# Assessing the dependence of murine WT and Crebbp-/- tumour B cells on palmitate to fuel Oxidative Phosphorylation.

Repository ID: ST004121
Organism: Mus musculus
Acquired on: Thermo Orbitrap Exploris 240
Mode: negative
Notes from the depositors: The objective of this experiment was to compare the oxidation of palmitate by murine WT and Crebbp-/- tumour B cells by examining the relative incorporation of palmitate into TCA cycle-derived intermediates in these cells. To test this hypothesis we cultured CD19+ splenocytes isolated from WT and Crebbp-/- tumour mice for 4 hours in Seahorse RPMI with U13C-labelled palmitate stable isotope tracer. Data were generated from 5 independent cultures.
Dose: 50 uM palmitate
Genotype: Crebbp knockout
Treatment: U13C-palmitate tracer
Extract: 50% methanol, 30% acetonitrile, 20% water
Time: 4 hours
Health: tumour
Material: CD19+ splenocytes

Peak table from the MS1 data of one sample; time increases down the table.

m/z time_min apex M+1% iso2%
563.069 9.06 3.0e5 - -
585.051 9.06 2.8e5 - -
845.108 9.06 2.2e5 - -
726.071 9.06 1.9e5 - -
633.138 9.06 1.5e5 - -
708.061 9.06 1.4e5 - -
774.157 9.06 1.2e5 - -
607.033 9.06 1.0e5 - -
318.978 9.06 1.0e5 - -
655.121 9.06 1.0e5 - -
464.006 9.06 9.8e4 - -
867.090 9.06 9.7e4 - -
459.997 9.06 9.6e4 - -
849.080 9.06 9.3e4 - -
318.987 9.06 6.4e4 - -
748.053 9.06 5.7e4 - -
796.141 9.06 5.5e4 - -
601.014 9.06 5.2e4 - -
871.062 9.06 4.8e4 - -
460.006 9.06 4.3e4 - -
585.038 9.06 4.3e4 - -
485.988 9.06 4.2e4 - -
347.040 9.07 3.1e5 16 -
488.059 9.07 8.8e4 - -
481.979 9.07 5.2e4 - -
138.020 9.07 4.2e4 - -
295.966 9.09 3.3e5 - -
373.944 9.09 8.5e4 - -
313.977 9.09 7.2e4 - -
140.008 9.11 4.9e4 - -
333.059 9.12 4.9e5 - -
259.971 9.12 4.0e5 - -
297.955 9.12 3.1e5 - -
400.990 9.12 2.8e5 - -
219.978 9.12 2.2e5 - -
379.008 9.12 1.8e5 - -
661.046 9.12 1.2e5 - -
542.009 9.12 1.1e5 - -
520.027 9.12 9.7e4 - -
275.936 9.12 5.9e4 - -
172.993 9.12 4.5e4 - -
204.051 9.12 4.2e4 - -
91.022 9.14 4.9e5 - -
174.947 9.14 4.2e5 - -
335.966 9.14 3.3e5 - -
357.947 9.14 2.7e5 - -
574.962 9.14 2.3e5 - -
455.924 9.14 2.0e5 - -
165.058 9.14 1.1e5 - -
431.039 9.14 4.4e4 - -
523.999 9.15 4.6e5 11 -
672.939 9.15 3.0e5 - -
770.916 9.15 2.7e5 - -
555.865 9.15 1.9e5 - -
651.879 9.15 1.8e5 - -
553.901 9.15 1.2e5 - -
743.007 9.15 7.3e4 - -
645.031 9.15 6.5e4 - -
257.240 9.15 3.9e4 - -
531.919 9.17 7.7e5 - -
629.896 9.17 5.9e5 - -
433.942 9.17 5.0e5 - -
727.873 9.17 4.0e5 - -
825.850 9.17 2.7e5 - -
621.976 9.17 1.7e5 - -
653.842 9.17 1.6e5 - -
749.857 9.17 1.1e5 - -
849.795 9.17 8.6e4 - -
642.092 9.17 6.2e4 - -
532.841 9.17 4.5e4 - -
335.879 9.17 3.8e4 - -
178.940 9.18 3.1e5 - -
804.329 9.18 1.9e5 - -
194.939 9.18 1.9e5 - -
96.961 9.18 1.0e5 - -
612.801 9.18 9.6e4 - -
766.332 9.18 8.7e4 - -
776.861 9.18 7.8e4 - -
96.956 9.18 7.1e4 - -
99.028 9.18 6.1e4 - -
300.026 9.18 5.7e4 - -
73.231 9.18 5.2e4 - -
158.925 9.20 7.4e5 - -
755.341 9.20 1.4e5 - -
853.318 9.20 1.0e5 - -
96.965 9.20 7.4e4 - -
416.843 9.20 7.4e4 - -
226.928 9.20 7.2e4 - -
782.808 9.21 5.6e5 - -
73.231 9.21 7.8e4 - -
634.745 9.21 7.5e4 - -
141.056 9.21 5.4e4 - -
301.023 9.21 5.2e4 - -
155.045 9.21 3.8e4 - -
137.036 9.21 3.7e4 - -
791.321 9.23 4.9e5 16 -
294.928 9.23 4.4e5 - -
840.310 9.23 3.9e5 - -
880.785 9.23 2.6e5 - -
742.333 9.23 2.5e5 27 -
